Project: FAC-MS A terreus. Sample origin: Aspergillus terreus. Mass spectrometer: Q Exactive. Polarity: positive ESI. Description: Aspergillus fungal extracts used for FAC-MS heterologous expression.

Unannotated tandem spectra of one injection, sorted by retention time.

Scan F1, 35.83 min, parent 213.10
20-100% | 180.066, 181.069

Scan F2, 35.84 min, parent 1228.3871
20-100% | 210.076, 225.066
0-20% | 211.079, 226.069, 242.102

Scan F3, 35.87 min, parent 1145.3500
20-100% | 105.034, 249.066, 382.118, 383.122
0-20% | 95.050, 106.037, 134.060, 210.076, 250.070, 338.128, 364.108

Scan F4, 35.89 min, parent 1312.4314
20-100% | 210.076, 225.066
0-20% | 211.080, 226.070, 242.102

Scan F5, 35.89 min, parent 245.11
20-100% | 212.081, 213.084
0-20% | 210.076, 211.080

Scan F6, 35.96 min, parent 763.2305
20-100% | 105.034, 249.066, 382.119
0-20% | 95.050, 106.037, 134.060, 250.070, 338.129, 364.108, 383.122

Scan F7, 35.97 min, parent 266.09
20-100% | 225.066, 249.066, 266.092
0-20% | 226.069, 250.069

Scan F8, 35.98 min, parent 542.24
20-100% | 173.096, 191.107, 291.065, 317.117, 335.127, 345.112, 363.122
0-20% | 192.110, 217.050, 279.065, 283.097, 289.122, 295.096, 301.107, 303.065, 323.091, 329.117, 347.128, 349.142, 364.126, 377.138, 395.149

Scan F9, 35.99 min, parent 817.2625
20-100% | 180.066, 212.092, 225.066
0-20% | 181.069, 210.076, 226.069, 382.119

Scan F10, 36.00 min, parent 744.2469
20-100% | 210.076, 225.066, 279.093
0-20% | 211.080, 226.069, 242.102, 280.097

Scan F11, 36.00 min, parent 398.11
20-100% | 105.034, 146.060, 292.108
0-20% | 91.055, 95.050, 106.037, 120.045, 122.060, 132.081, 233.071, 234.074, 249.066, 261.066, 276.077, 323.118, 337.070, 339.113, 353.092, 380.103, 380.139, 381.087, 382.118

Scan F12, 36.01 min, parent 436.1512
20-100% | 180.066, 225.066
0-20% | 181.069, 212.092, 226.069

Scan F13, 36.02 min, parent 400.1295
20-100% | 105.034, 120.045, 249.066, 364.108
0-20% | 95.050, 106.037, 130.065, 134.060, 146.060, 224.071, 233.071, 250.069, 278.093, 281.092, 293.112, 324.121, 338.129, 340.116, 365.112, 382.119, 383.122, 400.130

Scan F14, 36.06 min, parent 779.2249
20-100% | 105.034, 210.076, 249.066, 382.118
0-20% | 106.037, 132.081, 134.060, 211.080, 225.066, 233.071, 250.069, 276.077, 292.108, 338.129, 353.092, 364.108, 380.103, 380.140, 381.087, 383.122, 398.114, 398.150

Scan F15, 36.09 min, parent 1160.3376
20-100% | 105.034, 249.066, 382.118
0-20% | 95.050, 134.060, 210.076, 233.071, 250.070, 338.128, 353.092, 364.108, 380.103, 381.087, 383.122

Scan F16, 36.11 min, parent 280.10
20-100% | 149.023, 280.097
0-20% | 57.071, 150.027, 219.057

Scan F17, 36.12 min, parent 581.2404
20-100% | 449.150, 503.197, 504.201
0-20% | 69.071, 83.050, 105.034, 130.065, 158.060, 170.060, 196.113, 210.076, 242.044, 249.066, 355.107, 382.119, 407.139, 425.150, 434.152, 435.134, 450.154, 453.146, 502.215

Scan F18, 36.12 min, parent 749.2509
20-100% | 249.066, 368.139, 382.119
0-20% | 105.034, 120.081, 134.060, 210.076, 250.070, 369.143, 383.122

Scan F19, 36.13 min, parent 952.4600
20-100% | 105.034, 249.066, 382.119
0-20% | 72.082, 95.050, 134.060, 210.076, 225.066, 250.070, 338.128, 355.202, 364.108, 383.122, 454.271, 481.142, 488.145

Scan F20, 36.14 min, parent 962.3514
20-100% | 105.034, 249.066, 382.119, 503.197
0-20% | 83.050, 95.050, 134.060, 210.076, 225.066, 250.069, 338.128, 364.107, 383.123, 425.150, 435.135, 437.150, 449.150, 453.144, 477.158, 502.215, 504.201, 521.208

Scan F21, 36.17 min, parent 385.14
20-100% | 105.034, 106.037, 134.060, 249.066, 250.070, 251.073, 366.124, 367.127
0-20% | 107.038, 107.041, 120.045, 135.064, 136.068, 252.075, 261.066, 262.070, 278.093, 279.096, 323.118, 324.122, 340.135, 368.130

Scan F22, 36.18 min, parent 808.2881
20-100% | 105.034, 249.066, 382.119
0-20% | 134.060, 210.076, 225.066, 338.129, 364.107, 368.139, 383.122

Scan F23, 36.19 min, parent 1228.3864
20-100% | 210.076, 225.066
0-20% | 211.080, 242.103, 382.119

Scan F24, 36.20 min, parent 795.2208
20-100% | 105.034, 249.066, 353.092, 380.103, 381.087
0-20% | 95.050, 106.037, 120.045, 210.076, 225.066, 250.070, 352.107, 354.096, 368.139, 369.144, 382.091, 382.119, 383.122, 398.114

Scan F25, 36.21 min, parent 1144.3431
20-100% | 105.034, 249.066, 382.117
0-20% | 95.050, 134.060, 338.128, 364.108, 383.122

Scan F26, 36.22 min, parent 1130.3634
20-100% | 249.066, 368.138, 382.118
0-20% | 105.034, 120.081, 134.060, 250.069, 338.129, 364.107, 369.142, 383.122

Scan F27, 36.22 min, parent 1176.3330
20-100% | 105.034, 249.066, 380.103, 381.087, 382.118
0-20% | 95.050, 120.045, 134.060, 250.070, 338.128, 353.091, 364.108, 368.139, 383.122, 398.114

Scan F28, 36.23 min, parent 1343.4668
20-100% | 105.034, 249.066, 382.118, 503.197
0-20% | 95.050, 134.060, 250.070, 338.129, 364.108, 368.139, 383.122, 425.150, 435.134, 449.151, 453.146, 502.214, 504.200, 521.208

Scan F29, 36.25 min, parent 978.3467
20-100% | 105.034, 249.066, 353.092, 380.103, 381.087, 382.119, 449.151, 503.197
0-20% | 83.050, 95.050, 130.065, 210.077, 222.092, 398.114, 425.150, 435.135, 437.152, 450.154, 453.145, 502.214, 504.203, 521.209

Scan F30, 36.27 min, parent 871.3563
20-100% | 105.034, 159.092, 249.066, 382.119
0-20% | 86.097, 120.045, 130.065, 134.060, 141.102, 191.082, 210.076, 225.066, 250.070, 289.098, 338.129, 364.108, 368.139, 383.122

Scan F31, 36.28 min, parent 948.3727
20-100% | 368.139
0-20% | 105.034, 120.081, 130.065, 210.076, 225.066, 249.066, 277.085, 369.143, 382.119, 449.151, 503.197

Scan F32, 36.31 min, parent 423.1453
20-100% | 105.034, 134.060, 249.066, 382.119
0-20% | 95.050, 106.037, 173.096, 250.070, 317.117, 329.117, 338.129, 364.108, 365.112, 383.122

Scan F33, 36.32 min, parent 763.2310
20-100% | 105.034, 249.066, 382.119
0-20% | 106.037, 134.060, 250.069, 338.129, 364.108, 383.122

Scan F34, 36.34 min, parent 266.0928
20-100% | 249.066, 266.093
0-20% | 59.050, 98.985, 225.066, 250.069

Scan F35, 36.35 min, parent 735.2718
20-100% | 368.139
0-20% | 105.034, 120.081, 249.066, 369.143, 382.119

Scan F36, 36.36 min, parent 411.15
20-100% | 203.034
0-20% | 69.071, 131.049, 159.044, 175.039, 175.112, 204.038, 235.075, 249.066, 263.071, 265.086, 266.092, 291.065, 293.081, 309.076, 319.133, 337.070, 347.128, 355.081, 369.143

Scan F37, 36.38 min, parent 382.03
20-100% | 105.034, 134.060, 249.066
0-20% | 77.039, 95.050, 106.037, 106.066, 250.070, 338.129, 364.108

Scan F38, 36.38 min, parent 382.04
20-100% | 105.034, 134.060, 249.066
0-20% | 77.039, 95.050, 106.037, 106.066, 233.071, 250.070, 338.129, 364.108

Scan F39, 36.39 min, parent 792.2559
20-100% | 105.034, 249.066, 382.119
0-20% | 95.050, 134.060, 210.076, 250.069, 338.128, 364.108, 368.140, 383.122

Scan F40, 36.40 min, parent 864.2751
20-100% | 105.034, 210.076, 225.066, 249.066, 382.119
0-20% | 134.060, 173.096, 211.080, 226.070, 242.102, 250.070, 338.128, 342.087, 364.109, 383.122

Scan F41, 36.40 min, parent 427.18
20-100% | 105.034, 203.034, 249.066, 337.070, 382.119
0-20% | 69.071, 106.037, 134.060, 175.039, 250.070, 263.071, 265.086, 291.065, 293.081, 297.077, 309.076, 319.060, 338.129, 347.127, 355.081, 364.108, 383.122

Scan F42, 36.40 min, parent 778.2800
20-100% | 105.034, 249.066, 380.103, 381.087, 382.119
0-20% | 95.050, 120.045, 134.060, 338.128, 353.092, 364.108, 368.140, 398.114

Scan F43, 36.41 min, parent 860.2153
20-100% | 105.034, 382.119
0-20% | 225.066, 249.066, 364.108, 365.111, 383.122

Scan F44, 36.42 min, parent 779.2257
20-100% | 105.034, 249.066, 380.103, 381.087, 382.118
0-20% | 77.039, 95.050, 106.037, 120.045, 134.060, 250.070, 338.128, 353.092, 364.108, 383.122, 398.114

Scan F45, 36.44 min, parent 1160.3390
20-100% | 105.034, 249.066, 382.118
0-20% | 95.050, 134.060, 250.069, 338.128, 353.092, 364.108, 380.104, 381.087, 383.123, 398.114

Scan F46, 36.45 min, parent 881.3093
20-100% | 173.096
0-20% | 105.034, 155.086, 174.100, 249.066, 317.118, 329.117, 345.112, 353.092, 363.123, 377.139, 380.103, 381.087, 382.119, 391.118, 465.156

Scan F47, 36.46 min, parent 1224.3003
20-100% | 105.034, 364.108, 382.119
0-20% | 95.050, 249.066, 365.112, 383.122

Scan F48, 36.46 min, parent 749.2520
20-100% | 249.066, 368.139, 382.119
0-20% | 105.034, 120.081, 134.060, 277.085, 364.108, 369.143, 383.122

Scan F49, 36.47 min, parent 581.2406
20-100% | 449.151, 503.198
0-20% | 69.071, 83.050, 105.034, 130.065, 158.060, 170.060, 196.113, 249.066, 382.119, 383.102, 407.140, 425.151, 434.126, 434.152, 435.134, 446.151, 450.154, 453.145, 502.214, 504.201

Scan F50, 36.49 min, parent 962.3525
20-100% | 105.034, 249.066, 382.119, 503.197
0-20% | 83.050, 95.050, 134.060, 250.070, 338.129, 364.108, 383.123, 425.151, 434.152, 435.134, 449.151, 453.146, 502.214, 504.201, 521.207

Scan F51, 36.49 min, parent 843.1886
20-100% | 105.034, 364.108, 382.119
0-20% | 249.066, 365.111, 383.122

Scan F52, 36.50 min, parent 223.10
20-100% | 149.024, 205.086
0-20% | 105.034, 150.027, 177.055, 177.091, 206.089, 223.097

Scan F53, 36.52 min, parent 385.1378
20-100% | 105.034, 106.037, 249.066, 250.070, 251.073, 366.124, 367.128
0-20% | 95.050, 107.038, 107.041, 120.045, 134.060, 135.064, 136.067, 252.075, 261.066, 278.093, 279.097, 323.118, 324.121, 340.135, 368.130

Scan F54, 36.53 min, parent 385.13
20-100% | 105.034, 106.037, 249.066, 250.070, 251.072, 366.124, 367.127
0-20% | 95.050, 107.038, 107.041, 120.045, 134.060, 135.064, 136.068, 252.075, 261.066, 278.093, 279.096, 323.118, 324.121, 340.135, 385.127

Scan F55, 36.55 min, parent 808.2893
20-100% | 105.034, 249.066, 382.118
0-20% | 134.060, 364.108, 368.139, 383.122

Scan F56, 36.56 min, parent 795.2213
20-100% | 105.034, 249.066, 353.092, 368.139, 380.103, 381.087, 382.119
0-20% | 95.050, 106.037, 120.045, 134.060, 250.069, 352.108, 354.095, 369.143, 382.091, 383.122, 384.126, 398.114

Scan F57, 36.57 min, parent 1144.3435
20-100% | 105.034, 249.066, 382.118
0-20% | 95.050, 134.060, 250.070, 338.129, 364.108, 383.122

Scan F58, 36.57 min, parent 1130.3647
20-100% | 249.066, 368.139, 382.118
0-20% | 105.034, 120.081, 134.060, 250.070, 364.108, 369.143, 383.122

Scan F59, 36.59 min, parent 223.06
20-100% | 149.023, 205.086
0-20% | 150.027, 177.055, 177.091, 206.089, 223.064

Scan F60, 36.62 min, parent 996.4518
20-100% | 105.034, 249.066, 382.119, 383.122
0-20% | 72.082, 95.050, 134.060, 148.076, 250.069, 274.180, 300.159, 318.170, 338.129, 345.217, 364.107, 368.139, 369.142, 373.211, 384.124, 417.203

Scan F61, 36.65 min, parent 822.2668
20-100% | 105.034, 249.066, 382.119
0-20% | 59.061, 95.050, 106.037, 134.060, 250.070, 320.102, 338.128, 364.108, 383.122

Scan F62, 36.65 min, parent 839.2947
20-100% | 105.034, 249.066, 382.119
0-20% | 134.060, 173.096, 191.107, 203.034, 250.069, 317.117, 329.118, 345.112, 347.129, 353.091, 363.122, 364.108, 368.139, 381.086, 383.121, 391.117, 423.145

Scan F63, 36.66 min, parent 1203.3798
20-100% | 105.034, 382.118, 383.122
0-20% | 95.050, 106.037, 134.060, 249.066, 250.069, 364.107, 365.112, 368.140, 384.125, 404.103, 438.077
